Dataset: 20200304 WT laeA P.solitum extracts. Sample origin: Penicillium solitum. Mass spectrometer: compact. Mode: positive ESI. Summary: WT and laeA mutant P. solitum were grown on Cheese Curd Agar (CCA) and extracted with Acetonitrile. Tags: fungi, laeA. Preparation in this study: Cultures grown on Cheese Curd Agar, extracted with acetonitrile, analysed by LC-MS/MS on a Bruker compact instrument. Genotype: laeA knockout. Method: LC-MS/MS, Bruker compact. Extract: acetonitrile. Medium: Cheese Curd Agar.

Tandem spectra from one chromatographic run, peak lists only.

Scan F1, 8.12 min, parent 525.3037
[115.959, 26],[120.082, 100],[166.086, 27],[178.121, 13],[185.161, 26],[219.149, 38],[220.148, 31],[233.166, 87],[247.142, 37],[260.158, 14],[261.170, 35],[265.162, 15],[274.926, 13],[279.174, 17],[280.168, 14],[339.208, 13],[390.909, 14],[402.866, 23],[428.831, 17],[429.700, 14],[433.315, 14],[471.043, 20]

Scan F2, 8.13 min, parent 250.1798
[96.973, 5],[113.964, 20],[115.959, 100],[116.966, 8],[121.100, 7],[126.966, 9],[133.020, 5],[133.968, 18],[144.921, 5],[158.096, 8],[158.905, 10],[161.085, 5],[162.928, 14],[167.933, 9],[172.931, 7],[182.919, 5],[185.004, 5],[185.037, 7],[190.919, 9],[193.049, 6],[196.923, 9],[197.939, 6]

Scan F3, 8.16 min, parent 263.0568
[99.081, 4],[105.038, 4],[107.066, 4],[110.071, 5],[113.962, 6],[129.102, 4],[130.982, 5],[133.009, 4],[140.973, 4],[146.982, 5],[154.998, 5],[191.002, 21],[193.074, 4],[207.033, 82],[207.076, 4],[208.032, 8],[209.012, 22],[220.172, 4],[225.043, 100],[226.045, 18],[226.090, 5],[227.026, 11]

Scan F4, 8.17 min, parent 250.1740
[95.056, 5],[97.969, 7],[98.922, 5],[100.095, 6],[109.097, 6],[113.963, 22],[115.960, 100],[116.961, 14],[117.961, 6],[129.083, 7],[130.985, 7],[133.969, 33],[134.970, 7],[144.918, 9],[151.975, 6],[158.973, 6],[165.909, 6],[174.095, 6],[182.000, 6],[188.929, 6],[206.916, 8],[216.919, 5]

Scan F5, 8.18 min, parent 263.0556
[97.071, 4],[112.969, 4],[113.965, 12],[126.962, 7],[149.004, 4],[166.974, 4],[173.869, 4],[179.000, 4],[179.048, 5],[185.097, 4],[191.001, 15],[191.026, 4],[192.006, 6],[193.986, 4],[207.031, 74],[208.036, 10],[209.015, 27],[225.044, 100],[226.044, 26],[227.020, 11],[227.045, 7],[248.125, 4]

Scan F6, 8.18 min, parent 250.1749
[95.090, 7],[100.092, 6],[106.968, 6],[113.964, 12],[114.969, 9],[115.959, 100],[116.963, 11],[117.964, 14],[124.028, 7],[133.973, 40],[144.914, 10],[151.987, 8],[152.956, 7],[157.983, 7],[172.930, 10],[188.089, 6],[196.934, 8],[201.016, 7],[204.009, 7],[204.947, 7],[208.887, 7],[224.936, 8]

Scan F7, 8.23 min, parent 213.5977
[109.099, 4],[112.999, 5],[113.963, 13],[118.909, 4],[125.973, 4],[129.935, 8],[130.933, 7],[131.930, 100],[132.934, 6],[133.926, 34],[140.998, 6],[142.981, 3],[144.050, 6],[147.087, 4],[149.940, 33],[151.936, 12],[165.035, 9],[172.983, 4],[178.995, 4],[189.979, 3],[211.045, 6],[212.057, 4]

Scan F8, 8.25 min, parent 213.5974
[95.086, 8],[113.965, 7],[116.964, 8],[123.994, 6],[124.969, 6],[129.939, 6],[130.935, 12],[131.930, 100],[131.954, 8],[132.927, 8],[133.926, 44],[138.983, 8],[149.941, 32],[151.938, 18],[152.998, 7],[153.069, 5],[158.023, 5],[162.001, 5],[187.000, 6],[191.025, 5],[191.047, 7],[198.995, 7]

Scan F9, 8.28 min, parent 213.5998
[97.971, 6],[108.912, 13],[110.070, 9],[110.913, 7],[113.969, 7],[114.981, 7],[116.968, 8],[118.909, 13],[120.920, 6],[124.893, 6],[126.964, 6],[129.930, 7],[130.979, 10],[131.930, 100],[133.927, 48],[149.025, 7],[149.940, 70],[151.101, 6],[151.938, 9],[163.955, 9],[185.042, 6],[185.070, 6]

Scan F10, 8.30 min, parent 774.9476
[142.124, 12],[143.120, 8],[187.143, 100],[215.142, 22],[217.088, 19],[218.091, 8],[244.135, 8],[312.188, 8],[316.147, 11],[318.098, 9],[318.797, 7],[356.986, 8],[368.176, 12],[406.308, 13],[420.757, 8],[431.208, 10],[530.282, 12],[551.431, 9],[558.802, 8],[590.208, 10],[615.364, 7],[617.770, 8]

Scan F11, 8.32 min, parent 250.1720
[97.080, 7],[98.909, 6],[113.964, 22],[114.965, 16],[115.959, 100],[130.977, 7],[133.968, 38],[144.913, 6],[146.926, 7],[147.983, 6],[158.933, 6],[158.972, 11],[161.943, 6],[162.921, 7],[168.950, 6],[168.990, 6],[172.919, 17],[183.984, 7],[188.909, 10],[188.927, 9],[196.932, 9],[198.928, 7]

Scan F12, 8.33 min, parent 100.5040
[94.941, 87],[98.036, 100]

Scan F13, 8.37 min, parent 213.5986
[113.959, 6],[114.987, 7],[123.025, 5],[125.027, 6],[126.987, 7],[129.934, 9],[130.929, 4],[131.930, 100],[133.928, 31],[142.992, 5],[149.939, 34],[151.939, 16],[153.008, 5],[159.006, 6],[164.997, 9],[168.978, 4],[177.010, 5],[179.029, 5],[195.013, 5],[199.008, 6],[203.036, 5],[211.038, 5]

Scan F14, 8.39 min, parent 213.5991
[95.086, 6],[111.006, 5],[113.966, 8],[128.037, 6],[129.004, 7],[129.935, 8],[131.929, 100],[132.934, 11],[133.926, 49],[141.004, 5],[142.053, 6],[143.006, 7],[148.961, 8],[149.941, 32],[150.946, 7],[151.937, 8],[152.999, 8],[154.974, 6],[171.011, 6],[174.993, 6],[179.019, 6],[185.023, 6]

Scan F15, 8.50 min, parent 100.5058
[95.958, 52],[96.012, 57],[97.011, 52],[97.933, 91],[98.959, 100],[98.987, 69]

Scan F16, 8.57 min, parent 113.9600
[98.006, 95],[100.942, 100],[100.961, 95],[102.939, 45],[102.952, 39],[103.948, 41],[104.942, 61],[105.988, 37],[109.935, 39],[113.962, 35]

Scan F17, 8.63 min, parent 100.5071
[95.954, 44],[97.932, 100],[98.958, 82]

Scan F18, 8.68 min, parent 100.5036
[98.955, 100]

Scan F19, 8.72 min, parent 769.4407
[187.145, 100],[215.138, 74],[229.156, 21],[298.172, 11],[316.178, 20],[403.170, 8],[431.205, 25],[432.271, 8],[510.549, 9],[512.268, 14],[530.301, 12],[647.852, 10],[653.416, 9],[662.369, 22],[662.414, 11],[662.501, 9],[662.921, 18],[711.903, 9],[712.398, 11],[760.425, 18],[761.441, 10],[761.944, 10]

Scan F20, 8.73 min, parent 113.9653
[94.945, 20],[97.011, 38],[98.003, 40],[98.956, 34],[99.950, 100],[100.943, 60],[100.957, 43],[101.948, 28],[102.952, 28],[104.940, 21],[106.971, 25],[109.940, 25]

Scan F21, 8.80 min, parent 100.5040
[98.960, 100]

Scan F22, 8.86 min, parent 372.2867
[115.957, 15],[121.103, 9],[130.087, 13],[135.984, 11],[151.075, 12],[157.120, 9],[159.109, 11],[161.096, 11],[176.042, 10],[186.988, 8],[212.969, 9],[216.154, 9],[235.849, 9],[236.884, 18],[267.006, 15],[281.042, 12],[299.064, 10],[343.270, 11],[343.309, 12],[355.259, 20],[356.270, 9],[372.286, 100]

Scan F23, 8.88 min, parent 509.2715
[101.056, 15],[120.083, 56],[121.085, 15],[136.075, 96],[137.076, 11],[171.148, 40],[199.146, 39],[219.152, 74],[235.144, 44],[236.152, 12],[236.183, 10],[247.143, 78],[248.149, 30],[263.137, 27],[263.165, 10],[283.142, 100],[284.149, 17],[289.035, 12],[311.142, 47],[312.140, 15],[333.825, 17],[342.956, 13]

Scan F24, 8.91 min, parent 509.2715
[101.064, 16],[120.080, 100],[136.078, 99],[147.071, 16],[171.148, 48],[199.137, 21],[218.104, 14],[219.146, 80],[220.222, 15],[235.145, 48],[236.149, 14],[247.146, 78],[248.138, 15],[263.144, 38],[283.145, 81],[284.147, 14],[291.966, 16],[311.140, 43],[362.845, 13],[372.788, 13],[389.955, 13],[404.792, 20]

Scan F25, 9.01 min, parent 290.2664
[97.976, 12],[114.963, 12],[115.959, 100],[116.001, 9],[117.956, 7],[118.084, 13],[129.937, 7],[133.965, 13],[142.998, 9],[164.880, 7],[172.860, 11],[182.871, 15],[190.868, 13],[192.920, 8],[199.892, 8],[204.926, 7],[206.926, 8],[208.886, 11],[242.244, 56],[243.247, 20],[268.840, 7],[272.264, 9]

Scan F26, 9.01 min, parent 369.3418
[96.088, 5],[107.083, 5],[128.148, 9],[141.956, 5],[142.159, 35],[172.858, 5],[173.872, 6],[201.865, 11],[202.870, 6],[210.184, 100],[211.187, 19],[221.880, 6],[227.216, 9],[231.884, 7],[241.884, 6],[266.996, 6],[281.068, 6],[285.012, 11],[303.029, 6],[307.017, 6],[319.230, 6],[355.261, 6]

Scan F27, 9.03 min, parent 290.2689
[107.083, 12],[110.071, 11],[113.964, 18],[115.959, 80],[116.967, 11],[117.967, 16],[118.087, 20],[133.968, 29],[151.110, 12],[161.037, 15],[165.065, 10],[169.900, 10],[172.859, 22],[190.868, 16],[200.863, 17],[207.888, 12],[216.910, 18],[227.082, 11],[228.227, 13],[242.249, 100],[242.299, 15],[243.253, 33]

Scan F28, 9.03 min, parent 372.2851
[109.103, 8],[118.088, 7],[129.096, 9],[140.994, 8],[151.075, 21],[177.163, 8],[189.163, 9],[190.885, 7],[201.860, 10],[203.103, 11],[210.179, 9],[268.982, 8],[270.240, 9],[285.011, 14],[300.876, 7],[309.300, 7],[336.285, 7],[337.253, 9],[343.262, 23],[344.273, 8],[355.257, 18],[372.289, 100]

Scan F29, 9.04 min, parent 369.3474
[105.034, 22],[142.158, 54],[151.073, 47],[161.095, 19],[168.901, 19],[175.152, 19],[177.161, 23],[201.863, 40],[210.185, 100],[210.222, 23],[211.189, 24],[217.869, 18],[219.878, 16],[234.880, 18],[249.837, 17],[266.996, 39],[267.214, 18],[281.064, 21],[285.007, 27],[300.368, 22],[343.266, 38],[355.262, 52]

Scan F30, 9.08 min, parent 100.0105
[95.952, 100],[97.937, 62]

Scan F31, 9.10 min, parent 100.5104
[98.959, 74],[98.982, 100]

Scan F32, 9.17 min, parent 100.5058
[95.961, 88],[96.010, 80],[98.926, 100],[99.000, 90]

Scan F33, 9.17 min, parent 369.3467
[95.084, 13],[105.037, 7],[126.979, 6],[127.979, 10],[128.941, 8],[131.925, 7],[133.930, 9],[184.008, 7],[196.170, 100],[197.171, 23],[201.861, 9],[202.015, 8],[210.176, 7],[219.879, 7],[222.997, 9],[230.110, 7],[258.844, 7],[263.088, 6],[266.997, 8],[267.989, 8],[285.005, 9],[290.948, 11]

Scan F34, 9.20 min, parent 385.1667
[95.083, 30],[158.972, 22],[211.043, 25],[237.066, 39],[239.037, 69],[241.051, 26],[253.043, 22],[255.065, 53],[257.046, 100],[257.085, 24],[259.066, 38],[263.016, 25],[271.063, 47],[273.068, 54],[275.058, 89],[311.133, 28],[327.141, 30],[347.162, 34],[349.148, 78],[367.156, 71],[368.170, 22],[385.168, 53]

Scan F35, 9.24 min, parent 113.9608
[94.957, 43],[96.082, 52],[98.005, 45],[98.064, 100],[99.952, 69],[99.970, 58],[99.987, 43],[100.957, 76],[101.948, 49],[102.947, 43],[102.965, 76],[103.945, 90],[103.971, 63],[105.017, 64],[107.019, 58],[109.934, 60]

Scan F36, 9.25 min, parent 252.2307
[95.084, 8],[97.967, 8],[100.969, 7],[110.068, 13],[115.959, 100],[116.970, 8],[117.930, 7],[117.961, 16],[125.963, 5],[130.035, 6],[132.958, 5],[133.972, 13],[146.933, 6],[153.050, 5],[167.114, 7],[170.925, 7],[172.967, 8],[180.934, 9],[184.924, 6],[189.057, 6],[216.916, 8],[231.131, 6]

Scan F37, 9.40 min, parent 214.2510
[95.048, 7],[96.936, 6],[97.969, 6],[108.912, 6],[110.074, 4],[111.006, 3],[113.970, 10],[118.908, 9],[119.907, 4],[122.928, 7],[126.984, 6],[129.936, 5],[129.992, 4],[130.931, 6],[131.929, 100],[132.928, 4],[133.928, 23],[134.974, 4],[142.079, 5],[149.939, 22],[151.940, 12],[162.075, 4]

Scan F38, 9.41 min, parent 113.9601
[96.009, 7],[96.081, 11],[97.007, 5],[97.074, 5],[98.007, 100],[99.006, 33],[99.958, 7],[100.005, 4],[100.957, 22],[101.956, 4],[104.952, 6],[105.016, 20],[107.012, 14],[107.943, 8],[108.009, 12],[108.956, 5],[111.012, 4],[112.024, 5],[112.112, 5]

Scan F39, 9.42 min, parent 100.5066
[95.951, 49],[98.958, 100]

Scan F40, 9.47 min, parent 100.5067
[95.951, 82],[97.934, 69],[98.058, 57],[98.985, 100]

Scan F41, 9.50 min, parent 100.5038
[95.952, 100],[97.953, 50],[98.960, 54]

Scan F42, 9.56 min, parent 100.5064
[97.928, 41],[98.959, 100]

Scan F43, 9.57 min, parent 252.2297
[95.086, 18],[96.964, 5],[107.100, 8],[110.073, 8],[113.964, 6],[115.960, 100],[116.964, 9],[117.958, 7],[124.114, 5],[128.979, 6],[130.987, 6],[133.970, 18],[156.075, 7],[170.918, 5],[172.086, 6],[184.137, 7],[195.113, 8],[196.070, 5],[198.934, 6],[208.205, 6],[210.982, 6],[217.991, 6]

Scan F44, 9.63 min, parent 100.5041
[95.952, 38],[97.933, 43],[98.939, 46],[98.963, 100],[98.987, 80]

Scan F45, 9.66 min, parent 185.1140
[96.940, 5],[97.969, 100],[98.967, 9],[99.970, 3],[100.932, 11],[100.956, 3],[101.951, 3],[113.963, 22],[114.966, 2],[115.972, 3],[116.972, 26],[117.955, 2],[117.980, 5],[118.943, 19],[118.967, 9],[126.966, 15],[127.974, 5],[128.939, 12],[128.960, 4],[130.987, 2],[131.977, 4],[136.951, 2]

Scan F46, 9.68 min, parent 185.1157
[96.938, 6],[97.969, 100],[98.969, 14],[100.895, 4],[100.938, 11],[102.896, 6],[113.963, 38],[115.976, 6],[116.971, 5],[116.989, 5],[117.976, 5],[118.945, 18],[119.968, 6],[122.940, 3],[124.898, 7],[126.968, 19],[126.999, 4],[128.935, 8],[128.960, 7],[130.993, 4],[170.915, 5],[179.076, 5]

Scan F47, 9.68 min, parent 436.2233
[100.113, 8],[110.085, 9],[115.963, 8],[149.947, 8],[185.897, 8],[186.948, 8],[242.906, 9],[253.804, 9],[265.011, 8],[290.847, 8],[293.120, 8],[298.101, 9],[316.800, 11],[318.008, 8],[322.844, 9],[328.171, 8],[332.721, 8],[346.816, 8],[359.339, 9],[398.173, 8],[421.207, 9],[436.227, 100]

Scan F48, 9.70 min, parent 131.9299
[96.009, 38],[97.009, 100],[98.006, 51],[99.005, 18],[104.015, 15],[106.014, 26],[107.013, 14],[108.913, 15],[108.961, 12],[111.023, 11],[113.963, 77],[115.964, 80],[116.971, 26],[117.960, 24],[118.966, 23],[120.971, 13],[121.964, 10],[122.964, 11],[124.963, 50],[125.964, 10],[126.963, 18],[128.962, 14]

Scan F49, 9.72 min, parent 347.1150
[116.962, 15],[128.963, 16],[144.972, 20],[145.978, 16],[146.975, 72],[147.977, 20],[148.986, 18],[151.021, 15],[158.999, 19],[160.988, 15],[162.884, 17],[164.982, 100],[165.983, 20],[174.972, 37],[181.032, 15],[193.982, 18],[200.968, 15],[216.892, 15],[221.927, 20],[225.056, 24],[245.080, 20],[247.066, 18]

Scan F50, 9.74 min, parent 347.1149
[95.089, 24],[100.968, 34],[115.960, 26],[116.964, 16],[144.959, 17],[146.974, 91],[147.976, 28],[148.988, 63],[149.010, 15],[156.967, 22],[160.948, 13],[160.987, 14],[162.970, 18],[164.986, 100],[166.979, 17],[174.979, 36],[179.050, 31],[192.977, 55],[227.070, 16],[229.176, 18],[235.875, 16],[263.091, 22]

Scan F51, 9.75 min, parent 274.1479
[95.087, 51],[100.964, 24],[113.965, 11],[116.965, 31],[118.086, 14],[131.975, 18],[146.974, 45],[153.036, 15],[155.143, 34],[156.965, 20],[159.113, 13],[164.983, 100],[166.985, 30],[171.026, 15],[173.051, 16],[186.999, 14],[225.050, 18],[227.070, 33],[228.086, 15],[245.080, 29],[263.100, 15],[272.257, 14]

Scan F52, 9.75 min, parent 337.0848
[95.089, 13],[116.965, 19],[120.919, 15],[134.929, 24],[136.922, 10],[144.974, 10],[145.982, 9],[146.970, 14],[149.940, 10],[155.147, 12],[160.953, 10],[163.091, 9],[163.843, 10],[163.986, 11],[164.981, 31],[173.151, 8],[174.979, 14],[182.949, 100],[184.951, 17],[201.022, 8],[210.903, 9],[290.889, 9]

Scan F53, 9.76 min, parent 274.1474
[95.085, 30],[116.963, 18],[129.100, 14],[134.953, 14],[137.027, 14],[146.972, 89],[155.144, 25],[164.983, 100],[172.987, 30],[173.011, 17],[178.112, 13],[179.060, 14],[183.026, 17],[201.025, 14],[227.077, 38],[229.179, 18],[231.089, 14],[239.023, 33],[245.080, 27],[252.930, 19],[253.147, 17],[263.094, 15]

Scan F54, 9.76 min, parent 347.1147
[95.086, 16],[100.971, 27],[115.952, 10],[116.963, 28],[133.970, 14],[139.018, 11],[144.965, 13],[146.974, 100],[148.987, 36],[156.002, 10],[156.971, 25],[160.954, 19],[162.969, 13],[164.985, 93],[166.986, 10],[174.983, 18],[192.976, 34],[227.072, 12],[227.853, 11],[245.089, 12],[263.092, 15],[272.141, 9]

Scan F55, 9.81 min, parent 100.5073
[95.949, 78],[95.964, 100],[98.981, 55]

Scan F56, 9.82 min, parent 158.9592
[95.083, 5],[97.970, 14],[100.943, 8],[106.992, 100],[112.956, 9],[113.963, 22],[114.972, 16],[115.980, 12],[116.976, 84],[117.935, 18],[117.981, 6],[121.008, 5],[124.972, 5],[125.003, 21],[126.962, 7],[128.951, 14],[129.980, 5],[131.974, 11],[132.967, 5],[135.942, 19],[142.953, 5],[152.998, 5]

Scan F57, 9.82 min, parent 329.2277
[95.082, 24],[118.948, 20],[121.101, 17],[126.968, 20],[139.112, 18],[149.936, 17],[156.868, 18],[171.871, 27],[172.863, 94],[186.876, 19],[189.879, 22],[190.873, 100],[191.865, 14],[198.881, 18],[199.867, 18],[200.865, 75],[208.882, 79],[220.882, 14],[226.894, 43],[227.009, 15],[253.117, 14],[329.230, 59]

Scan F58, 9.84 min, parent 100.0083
[95.954, 100],[97.934, 80]

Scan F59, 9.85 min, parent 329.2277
[115.981, 16],[141.978, 17],[171.867, 37],[172.860, 89],[173.864, 23],[190.873, 100],[199.869, 16],[200.867, 63],[201.866, 52],[202.874, 30],[208.889, 53],[218.868, 22],[218.891, 19],[222.897, 17],[226.900, 19],[226.925, 17],[228.876, 17],[246.855, 34],[254.897, 17],[263.011, 17],[264.872, 23],[329.227, 52]

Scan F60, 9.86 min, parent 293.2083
[95.089, 5],[97.968, 8],[105.066, 5],[113.963, 20],[114.962, 5],[115.960, 100],[115.993, 5],[116.960, 6],[117.964, 13],[120.098, 5],[125.020, 5],[129.932, 5],[131.930, 6],[133.970, 19],[149.030, 9],[151.036, 5],[151.114, 6],[161.131, 5],[163.119, 5],[179.914, 5],[210.868, 4],[235.124, 5]
